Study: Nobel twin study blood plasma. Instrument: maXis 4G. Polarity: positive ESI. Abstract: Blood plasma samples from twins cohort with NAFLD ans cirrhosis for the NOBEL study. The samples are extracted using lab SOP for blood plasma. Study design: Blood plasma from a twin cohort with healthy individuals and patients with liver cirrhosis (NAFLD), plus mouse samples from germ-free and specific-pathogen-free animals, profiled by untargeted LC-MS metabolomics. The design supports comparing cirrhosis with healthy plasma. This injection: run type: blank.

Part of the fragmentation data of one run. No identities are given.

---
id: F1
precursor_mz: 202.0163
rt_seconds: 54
mz: [97.9673,102.9568,109.0684,113.9591,118.9429,120.9547,128.9996,132.9582,136.9540,141.9585,142.9788,145.0647,155.0355,159.9677,162.9439,163.0296,167.8965,178.9248,178.9963,179.9725,181.0168,191.0085]
i: [66,12,17,13,73,13,16,11,53,100,14,16,18,50,13,33,14,12,16,13,14,15]

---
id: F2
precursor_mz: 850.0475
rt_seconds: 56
mz: [83.0206,157.0848,207.0983,245.9375,337.9277,360.9320,390.9837,398.9701,411.8294,429.9494,451.9465,477.0199,541.9705,543.9645,593.8705,675.9953,695.9747,733.4642,738.8304,808.0068,809.0176,850.0396]
i: [6,4,4,6,5,5,6,4,5,4,7,8,6,10,7,6,6,4,5,100,13,36]

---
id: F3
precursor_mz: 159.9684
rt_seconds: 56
mz: [84.9602,88.9324,89.9389,95.0883,101.0055,113.9650,115.0582,118.0644,118.9418,118.9788,122.0163,128.9359,130.9456,130.9652,131.0595,131.9388,135.9439,141.0413,141.0891,141.9560,142.9576,159.9684]
i: [11,26,15,5,10,16,7,13,18,11,10,10,10,21,4,10,11,14,17,100,11,39]

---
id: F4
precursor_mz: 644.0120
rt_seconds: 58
mz: [224.9384,262.0715,278.8570,279.1989,281.1773,339.2191,397.9964,419.0885,444.9628,476.0137,494.0871,513.4479,515.8334,527.9533,534.7967,536.9164,549.3188,565.9689,617.3857,619.7680]
i: [73,75,55,80,82,100,75,59,55,30,73,73,45,36,57,43,66,64,50,43]

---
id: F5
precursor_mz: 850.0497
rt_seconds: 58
mz: [155.9786,227.9308,228.8811,248.9129,250.8401,258.9571,267.9923,291.9304,299.6711,320.9137,344.9338,391.9355,398.9767,429.9564,445.1128,471.9598,582.7792,655.7505,675.9819,676.5148,808.0037,809.0051]
i: [17,6,7,11,8,8,7,6,7,7,10,7,7,9,7,7,6,6,10,6,100,39]

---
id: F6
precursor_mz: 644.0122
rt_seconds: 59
mz: [246.9816,264.8806,270.8273,342.9485,361.7459,402.9843,415.8451,443.9503,459.7939,466.1305,519.8826,523.8969,526.1006,527.9525,572.7165,586.7447,591.7924,644.0146]
i: [9,4,4,11,12,7,11,15,12,13,5,11,8,10,9,6,12,100]

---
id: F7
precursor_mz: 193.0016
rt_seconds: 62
mz: [79.0520,84.9603,99.0038,108.9894,135.0022,135.0440,138.0654,145.9172,146.0630,147.9962,153.0033,156.9537,162.9663,174.0533,182.9567,192.9997]
i: [24,100,55,29,50,61,34,46,56,26,48,29,31,61,38,80]

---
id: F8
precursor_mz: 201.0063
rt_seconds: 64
mz: [84.9587,97.9678,113.9647,118.9398,119.9566,122.0610,131.9744,132.9564,132.9755,132.9952,136.9535,140.9869,141.9589,158.9785,159.9681,162.0968,163.9377,175.9818,176.9649,176.9870,177.9816,184.9665]
i: [17,34,49,64,11,10,10,11,10,12,10,12,71,28,100,10,11,13,10,35,27,17]

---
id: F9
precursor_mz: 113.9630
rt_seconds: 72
mz: [74.9747,90.9461,95.0053,113.9636]
i: [13,6,12,100]

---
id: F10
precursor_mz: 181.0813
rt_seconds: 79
mz: [88.9284,89.9388,95.0481,97.9602,98.9875,99.9491,112.9511,113.9676,117.0100,117.0236,124.0631,136.9326,139.9597,141.9579,148.9806,149.9814,156.1401,157.9732,159.9687,162.0878,177.9725,181.0838]
i: [7,9,13,8,10,12,24,14,11,12,8,11,18,100,16,9,9,12,84,8,9,67]

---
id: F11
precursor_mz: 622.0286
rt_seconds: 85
mz: [186.9628,196.9590,205.9544,205.9819,212.9151,225.9261,245.9378,248.9075,288.9366,290.9260,309.9517,318.0906,331.9530,371.9189,395.9644,411.9737,413.9681,415.9754,416.9570,477.9845,540.0062,622.0301]
i: [4,2,3,3,5,3,4,4,4,2,3,3,4,2,2,3,4,3,3,4,12,100]

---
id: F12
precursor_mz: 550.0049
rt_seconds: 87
mz: [115.9586,131.0015,143.0346,236.9628,318.9207,326.8744,333.8065,337.0328,379.1785,405.9199,418.2005,454.9212,498.5000,507.4863,508.0062,518.5223,527.0001,527.9907,536.9948,538.9918,540.5028,545.9713]
i: [100,15,16,25,16,16,20,18,20,19,21,17,23,24,18,20,52,82,18,16,16,18]

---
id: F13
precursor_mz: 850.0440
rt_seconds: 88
mz: [132.9875,164.9565,200.9379,227.9239,230.8992,232.9225,241.9564,249.0657,249.9774,299.9281,320.9074,359.9747,450.0831,471.9570,559.9175,613.8277,616.9713,655.9805,675.9943,696.0121,808.0039,809.0112]
i: [10,15,10,14,10,9,8,9,9,9,14,8,11,19,15,9,11,10,14,9,100,14]

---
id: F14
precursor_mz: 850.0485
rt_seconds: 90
mz: [216.9697,228.0803,229.9223,236.9626,237.9405,317.9340,319.9297,360.8411,400.9620,428.9318,431.9463,469.1216,563.9619,568.9911,636.9938,675.9714,676.9871,745.0324,808.0032,808.9946,810.0107,850.0373]
i: [9,11,8,10,15,8,11,10,11,9,11,8,15,13,13,8,9,9,100,28,13,32]

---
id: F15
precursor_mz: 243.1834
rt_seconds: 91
mz: [81.0689,123.1189,141.9588,144.0666,145.0275,154.9619,159.9663,162.0768,167.9748,170.0941,172.0341,172.1492,185.9872,186.9790,191.0537,193.1451,202.1078,203.9686,217.9828,219.0295,221.0235,243.1839]
i: [12,11,5,6,7,6,17,18,7,6,7,7,12,9,7,18,14,7,11,6,7,100]

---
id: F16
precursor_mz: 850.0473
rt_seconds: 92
mz: [134.9907,186.8463,204.9520,245.0743,245.9378,315.9345,319.9224,379.0119,405.8575,454.9406,471.4850,552.5086,570.7778,616.7230,658.8634,670.9150,675.9848,681.6454,708.9965,808.0032,809.0067,850.0552]
i: [9,7,8,7,11,7,7,7,7,6,7,8,6,9,7,7,14,7,7,100,19,22]

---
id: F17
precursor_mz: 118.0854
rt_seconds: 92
mz: [85.9419,118.0866]
i: [11,100]

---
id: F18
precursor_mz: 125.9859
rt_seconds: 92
mz: [81.0310,84.9592,106.0218,108.0461,116.0500,120.0431]
i: [8,100,11,14,8,14]

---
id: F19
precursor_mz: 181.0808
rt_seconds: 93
mz: [75.0413,90.9379,97.9656,99.9482,111.9831,113.9600,118.9993,122.0596,123.0381,123.0900,124.0450,131.9704,139.9616,141.1020,141.9569,149.0823,154.0092,156.1424,157.9735,159.9681,162.0920,181.0804]
i: [7,8,9,12,9,15,8,21,10,8,14,14,28,12,92,9,10,19,7,89,6,100]

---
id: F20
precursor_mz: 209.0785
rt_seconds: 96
mz: [84.9600,106.9871,126.9510,149.0111,149.0558,149.1335,163.0195,164.1046,167.0332,184.9600,193.0671,209.0783]
i: [11,15,11,10,11,14,14,16,10,9,13,100]

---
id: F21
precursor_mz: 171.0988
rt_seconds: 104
mz: [84.9592,85.0676,88.9505,110.9718,112.0723,115.0738,129.9298,130.0038,131.9257,132.0008,132.0211,133.0524,134.9999,140.0366,146.9969,147.0564,149.9389,152.9318,155.9886,156.0986,162.0038,171.0987]
i: [11,7,3,4,3,10,4,4,6,4,5,4,5,6,6,8,9,5,5,4,4,100]

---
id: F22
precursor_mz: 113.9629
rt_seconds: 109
mz: [86.8957,90.9457,112.0467,113.9621]
i: [13,20,13,100]

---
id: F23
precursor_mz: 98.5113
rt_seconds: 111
mz: [76.0170,77.9995,87.0032,96.0070]
i: [21,61,100,30]

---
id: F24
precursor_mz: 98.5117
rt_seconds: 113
mz: [86.0050,87.0028,95.0076,96.0091]
i: [10,100,6,52]

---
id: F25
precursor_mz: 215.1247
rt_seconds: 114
mz: [97.0311,113.9739,127.0375,131.9317,134.9223,148.0025,148.9921,149.9399,155.0164,155.1068,163.0024,163.0577,169.0165,174.9864,177.0419,187.9989,189.0367,197.1986,209.0146,215.1255]
i: [14,9,12,13,13,15,8,8,14,15,15,14,9,6,12,10,14,13,10,100]

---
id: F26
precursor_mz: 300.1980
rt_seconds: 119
mz: [84.0783,102.0885,123.1143,125.0942,143.0903,146.0559,151.1269,156.0990,165.1010,193.1396,202.0872,202.1115,203.9531,216.1226,234.9754,237.0020,245.1516,247.1513,249.0544,250.1523,259.9862,300.1937]
i: [10,9,18,10,31,11,10,14,11,96,10,14,9,15,11,10,20,10,11,28,10,100]

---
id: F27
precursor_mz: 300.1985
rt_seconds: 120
mz: [81.0690,85.0640,85.0834,99.0430,116.9333,123.1151,143.0939,147.0575,159.0611,165.1057,193.1403,202.1052,216.1184,220.0818,234.9431,241.1511,250.1091,250.1531,251.1617,257.8791,260.1093,300.1976]
i: [10,12,8,9,8,24,41,9,22,9,89,32,21,9,12,13,9,8,9,11,8,100]

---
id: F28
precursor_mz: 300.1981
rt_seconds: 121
mz: [84.0819,87.0411,102.0645,123.1180,143.0940,144.0664,145.0500,147.1175,176.0475,176.0893,179.0265,193.1363,202.1045,216.1254,232.0280,234.0951,235.9721,242.1415,245.1414,250.1548,257.0765,300.1994]
i: [13,6,6,23,23,7,12,7,6,6,6,77,8,21,6,6,7,6,6,18,6,100]

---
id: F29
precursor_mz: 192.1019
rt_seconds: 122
mz: [109.0640,127.0062,132.0025,135.0388,145.0155,145.0452,148.1116,149.0869,150.0026,162.9689,163.0259,168.0247,174.9908,185.0123,192.1026]
i: [6,5,6,7,5,6,3,6,4,7,7,8,3,5,100]

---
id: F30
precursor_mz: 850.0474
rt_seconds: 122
mz: [126.0557,153.9840,183.9503,215.9666,236.9609,240.9841,265.9343,278.0097,301.0745,355.9668,428.8331,429.0925,430.8025,542.9586,616.8325,648.0009,675.9949,684.9677,782.8691,808.0037,809.0128,850.0542]
i: [7,7,6,6,6,7,7,7,8,7,8,9,11,8,8,6,7,7,7,100,20,32]

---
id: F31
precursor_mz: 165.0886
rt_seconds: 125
mz: [79.0537,84.9605,102.9704,122.0176,123.0218,143.9955,165.0874]
i: [13,26,7,11,12,26,100]

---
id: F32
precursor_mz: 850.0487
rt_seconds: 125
mz: [80.9514,175.9848,193.0855,230.9003,247.9255,261.0758,264.9084,301.0816,347.8552,359.9480,446.9474,447.1035,455.8878,461.1838,534.9470,692.6677,701.1203,807.6487,808.0004,808.9079,809.0072,850.0462]
i: [15,9,8,8,8,10,8,11,8,20,7,12,8,12,8,10,7,8,100,8,26,36]

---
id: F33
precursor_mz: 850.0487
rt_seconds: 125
mz: [181.0829,216.9506,247.9346,248.9233,319.9476,389.0254,390.8294,410.9940,455.0585,471.9586,522.3719,543.9451,563.9655,615.9421,655.9666,664.3453,675.9798,677.0090,700.0599,807.9999,809.0021,850.0387]
i: [10,13,15,18,11,14,10,13,9,16,12,13,14,12,13,13,22,14,11,100,30,17]

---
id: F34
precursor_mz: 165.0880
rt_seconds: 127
mz: [100.9940,120.9081,124.0861,125.0642,143.9975,149.0121,149.0417,154.0184,156.9563,165.0867]
i: [13,14,13,15,11,14,6,15,18,100]

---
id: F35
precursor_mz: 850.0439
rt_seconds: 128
mz: [192.0625,206.0062,209.9453,215.9683,248.9168,258.9694,266.9298,279.0946,339.9377,340.0353,387.2090,391.9377,449.9612,636.9877,639.9392,676.9863,677.9757,752.6414,807.9973,809.0018,810.0112,850.0426]
i: [6,7,6,6,6,8,7,9,6,6,6,6,6,6,9,12,8,8,100,15,7,23]

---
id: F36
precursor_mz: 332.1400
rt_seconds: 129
mz: [140.0684,162.9906,177.0659,199.1263,204.0675,217.0896,219.1350,226.0756,227.0530,231.0592,244.0852,245.1095,255.0136,260.1270,267.9993,271.2643,271.9482,277.1115,288.1474,312.1586,330.2398,332.1429]
i: [22,14,17,19,17,19,15,26,15,22,28,40,19,17,14,18,15,15,37,19,23,100]

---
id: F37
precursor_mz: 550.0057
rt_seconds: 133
mz: [113.9662,115.9595,229.9214,242.9513,248.9139,263.9881,296.9397,299.9612,388.7540,419.0312,439.9401,442.4794,446.9060,479.9763,498.5005,500.4884,525.1455,526.9923,527.4904,540.5029,541.5100,545.9679]
i: [16,40,20,19,16,16,15,21,14,17,16,27,23,17,14,16,13,100,14,15,17,21]

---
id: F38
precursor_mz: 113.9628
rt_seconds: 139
mz: [90.9462,100.0039,100.9444,108.9597,113.9624]
i: [12,7,6,6,100]

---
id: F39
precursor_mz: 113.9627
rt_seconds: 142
mz: [90.9447,96.0443,97.0578,110.0156,111.9284,113.9622]
i: [11,8,8,8,5,100]

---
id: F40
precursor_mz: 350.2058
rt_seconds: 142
mz: [85.0653,101.0199,102.0947,103.0798,108.9485,109.0323,115.0325,123.1124,148.9320,159.0595,186.9692,202.1059,203.1117,217.1279,243.1428,250.1592,265.1423,268.9681,274.9891,285.9691,329.0360,350.2051]
i: [12,9,15,13,12,14,14,12,11,13,13,21,11,9,20,11,16,13,10,9,8,100]

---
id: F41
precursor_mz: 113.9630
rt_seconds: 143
mz: [90.9460,113.9631]
i: [12,100]

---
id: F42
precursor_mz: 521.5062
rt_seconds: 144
mz: [134.0874,148.9874,149.9552,209.0478,229.9252,231.0680,251.0457,361.0588,389.2112,396.0082,404.4904,419.1777,429.3873,439.8879,444.7835,451.4927,460.9934,498.4925,499.0131,507.4899,507.9967,517.5188]
i: [17,17,13,15,13,16,13,16,14,16,15,13,19,22,16,17,13,100,33,68,47,15]

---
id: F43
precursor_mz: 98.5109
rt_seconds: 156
mz: [81.0314,87.0031,87.0284,96.0352]
i: [20,100,17,19]

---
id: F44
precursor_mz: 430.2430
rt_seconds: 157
mz: [112.9908,115.0356,124.1189,159.0650,216.1258,242.1431,254.0043,260.9972,262.9904,263.0517,279.9467,281.1177,315.6693,316.0147,321.9720,326.9909,358.0393,386.8789,389.1015,393.0748,401.4023,430.2462]
i: [12,7,8,10,45,7,8,6,8,9,7,7,9,7,7,7,6,6,7,7,7,100]

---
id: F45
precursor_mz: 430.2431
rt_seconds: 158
mz: [121.0996,159.0654,160.0709,162.1506,195.0218,211.0553,216.1211,217.1270,281.0266,289.0663,305.0863,329.1772,331.2006,370.2123,371.2629,377.0909,382.8944,389.0447,399.9918,403.8183,407.2332,430.2451]
i: [7,9,7,7,5,7,37,7,5,6,6,5,5,6,5,6,6,6,5,5,5,100]

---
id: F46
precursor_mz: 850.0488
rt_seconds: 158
mz: [227.9191,236.9551,261.1845,268.9191,275.8276,285.1015,292.9227,319.9456,332.8458,365.1322,460.9696,538.6555,600.7791,642.5010,682.7532,695.0036,765.4606,807.9288,808.0060,809.0090,831.8609,850.0402]
i: [8,9,6,7,7,7,8,9,8,7,6,7,7,8,6,7,7,13,100,11,7,21]

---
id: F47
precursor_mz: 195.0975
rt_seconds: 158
mz: [84.9638,85.0663,94.0633,114.9467,130.0685,132.9547,135.0432,143.9813,148.0726,150.9800,172.9747,174.9756,186.9714]
i: [41,29,46,38,32,33,100,52,63,37,38,40,35]

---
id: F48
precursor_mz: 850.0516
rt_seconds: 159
mz: [134.9985,162.9970,183.0233,216.9524,299.9317,472.9614,498.8063,498.8710,558.6175,648.3655,655.9336,676.0075,726.3619,727.2472,771.0755,805.5703,807.9982,808.9940,810.9995,813.0056,832.2574,850.0406]
i: [8,5,5,6,9,8,5,6,6,6,7,7,5,7,6,6,100,14,6,6,6,16]

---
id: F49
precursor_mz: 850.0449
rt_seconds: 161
mz: [166.0633,206.9442,230.1588,243.9418,247.9012,247.9330,266.9250,339.9314,398.8326,524.9875,607.7328,659.8806,675.9747,678.8836,688.2897,699.6087,702.3360,807.9993,808.0613,808.9926,810.0070,840.6701]
i: [6,7,6,5,7,10,6,7,8,5,6,6,22,6,6,5,6,100,16,19,5,5]

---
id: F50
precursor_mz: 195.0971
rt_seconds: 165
mz: [92.8988,95.0822,98.9881,116.9949,129.0621,131.9720,134.9852,135.0415,137.0950,140.9445,146.9451,155.0513,155.9767,170.9592,172.9544,179.2189,179.9986]
i: [50,21,52,20,84,79,61,29,63,37,70,100,64,43,39,77,52]

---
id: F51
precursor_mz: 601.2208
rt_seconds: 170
mz: [126.1267,127.1299,132.9984,174.9929,216.1183,324.0836,332.9512,349.2386,377.0448,378.1969,417.9642,425.9403,427.1777,444.8145,465.5050,484.8766,514.2687,545.1025,546.1483,583.3851,583.8721,601.2175]
i: [62,6,4,5,4,4,5,4,4,4,5,5,6,4,6,5,4,6,4,7,10,100]

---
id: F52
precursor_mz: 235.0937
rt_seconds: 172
mz: [128.9958,137.0563,139.0014,146.9928,153.0018,165.0882,167.0204,169.0058,170.9545,172.9894,173.1165,193.0448,194.9825,195.9380,205.9845,207.9384,211.0634,211.1400,212.8586,213.9181,220.1109,235.0952]
i: [8,9,9,14,11,11,8,9,8,8,11,10,13,5,11,7,12,8,8,11,5,100]

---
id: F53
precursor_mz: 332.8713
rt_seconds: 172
mz: [81.0674,109.9827,115.0372,123.1140,143.0952,163.1461,171.1225,179.0642,190.1275,193.1338,198.7984,199.1302,202.1082,216.1246,225.0121,250.1521,259.9090,261.8334,265.0900,288.8608,309.1076,332.8702]
i: [27,31,24,100,57,26,22,21,46,42,42,22,91,71,23,46,24,45,27,29,25,25]

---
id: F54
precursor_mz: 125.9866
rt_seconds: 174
mz: [84.9586,89.9371,115.9594]
i: [100,12,5]

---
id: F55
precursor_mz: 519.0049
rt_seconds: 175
mz: [152.0743,180.8900,226.9342,253.0755,267.0921,315.1328,367.8683,368.0851,368.9778,377.8981,391.9839,402.8499,433.9421,440.1208,454.9216,494.2887,498.4915,498.9919,507.5120,508.0028,509.9982,512.0345]
i: [14,21,21,18,19,16,16,16,17,16,16,20,19,19,17,14,100,19,64,15,33,17]

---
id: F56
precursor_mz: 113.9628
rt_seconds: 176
mz: [90.9466,113.9633]
i: [7,100]

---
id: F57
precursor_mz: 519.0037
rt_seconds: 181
mz: [80.9478,178.8867,247.9375,257.0726,271.0244,299.2125,326.8834,335.8636,397.0657,414.0335,418.4041,424.0679,457.8672,467.1222,482.8654,498.5024,498.9862,501.3182,503.9955,505.2068,507.4986,508.5236]
i: [15,14,14,15,14,15,13,15,19,15,19,16,17,21,19,34,41,19,14,14,100,25]

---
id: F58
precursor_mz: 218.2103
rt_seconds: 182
mz: [81.0709,85.0234,109.0959,113.9662,117.0519,119.0851,125.0023,133.9688,135.9165,145.0638,149.0102,152.9947,158.9746,161.0241,176.9828,194.9129,194.9799,200.1275,200.2017,203.0026,205.0154,218.2125]
i: [8,10,11,12,8,9,11,9,8,9,5,7,5,7,8,8,9,6,6,12,9,100]

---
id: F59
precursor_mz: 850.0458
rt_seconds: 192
mz: [177.1012,225.0531,242.9615,245.9327,246.8359,247.9306,297.7720,299.9268,317.9322,328.9665,381.8975,487.8250,563.0432,655.9732,663.3240,672.3496,695.9750,807.9036,808.0009,808.9792,809.0198,850.0353]
i: [6,5,6,9,5,5,5,5,7,7,8,7,5,6,7,6,11,8,100,6,6,18]

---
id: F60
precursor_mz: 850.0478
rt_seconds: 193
mz: [123.0112,135.0036,167.9603,175.9882,228.9090,245.9341,261.0500,299.8918,330.8795,422.2014,526.8785,563.9630,578.5716,583.9781,675.9681,796.6279,808.0013,809.0153,810.0197,816.1490,824.3540,850.0484]
i: [7,7,7,11,14,17,7,8,8,8,8,7,7,13,14,8,100,24,12,7,8,19]

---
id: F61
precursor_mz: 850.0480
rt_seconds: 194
mz: [167.0908,211.0939,248.9145,248.9890,277.9312,299.9279,319.9543,334.8180,383.2573,408.9387,522.1229,544.9112,559.3637,629.3354,639.9817,686.9366,693.9823,785.9777,807.8965,808.0036,809.0243,850.0547]
i: [5,6,5,5,5,8,6,6,7,5,6,8,6,5,6,5,5,6,9,100,15,16]

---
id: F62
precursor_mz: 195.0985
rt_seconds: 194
mz: [75.9853,83.0104,94.8983,95.0857,133.9666,135.0439,138.0664,151.0794,153.0931,154.9928,167.0252,170.9685,171.0255,177.1134,195.0964]
i: [12,16,15,24,8,21,14,14,18,15,7,14,16,14,100]

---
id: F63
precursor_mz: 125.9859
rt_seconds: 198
mz: [84.9593,102.9691,125.9832]
i: [100,12,14]
